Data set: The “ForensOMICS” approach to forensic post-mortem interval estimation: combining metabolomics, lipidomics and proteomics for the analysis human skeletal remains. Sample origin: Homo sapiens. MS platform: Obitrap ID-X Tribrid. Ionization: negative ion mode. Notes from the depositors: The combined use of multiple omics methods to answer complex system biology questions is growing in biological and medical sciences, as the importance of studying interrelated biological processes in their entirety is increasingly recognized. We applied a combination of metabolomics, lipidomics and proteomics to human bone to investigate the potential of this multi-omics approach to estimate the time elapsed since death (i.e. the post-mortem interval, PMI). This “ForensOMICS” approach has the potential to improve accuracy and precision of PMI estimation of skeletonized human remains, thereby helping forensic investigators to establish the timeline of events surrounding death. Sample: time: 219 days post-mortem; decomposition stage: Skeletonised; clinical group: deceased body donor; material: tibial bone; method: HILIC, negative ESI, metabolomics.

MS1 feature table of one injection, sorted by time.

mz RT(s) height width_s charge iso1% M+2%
552.461 346 2.9e4 9 - - -
1151.696 346 2.8e4 6 - - -
641.512 347 1.1e5 6 1 41 -
1067.652 347 9.3e4 8 1 68 48
921.576 347 5.6e4 8 1 61 -
580.492 347 4.3e4 6 - - -
766.575 347 3.5e4 8 - - -
1129.666 347 3.3e4 6 - - -
827.447 347 3.0e4 11 - - -
595.503 348 7.3e4 6 1 54 -
934.662 348 3.9e4 5 1 62 -
597.392 348 2.9e4 6 - - -
977.562 349 5.2e4 7 - - -
759.516 349 4.3e4 10 - - -
693.504 349 4.0e4 6 - - -
658.514 350 5.0e4 6 1 48 -
694.490 350 4.1e4 6 1 53 -
978.566 350 2.7e4 8 - - -
630.511 351 8.3e4 6 1 48 -
903.518 351 3.6e4 6 1 39 -
479.445 352 6.2e4 10 1 43 -
1037.718 352 3.8e4 6 - - -
1118.715 353 9.7e4 7 1 30 -
517.298 353 7.2e4 42 - - -
535.490 353 4.6e4 7 - - -
873.701 353 3.6e4 7 - - -
572.486 353 3.6e4 7 - - -
801.534 353 3.2e4 6 - - -
648.458 353 2.9e4 6 1 37 -
1117.711 354 1.0e5 7 - - -
534.487 354 1.0e5 8 - - -
560.502 354 7.2e4 10 1 42 -
1134.703 354 4.3e4 8 1 61 -
643.440 355 1.3e5 5 1 46 22
872.698 355 6.1e4 6 - - -
757.417 355 4.4e4 5 1 66 -
470.315 355 4.2e4 7 - - -
1045.689 355 4.0e4 5 1 88 -
660.430 355 3.2e4 5 1 54 -
558.393 355 3.1e4 4 - - -
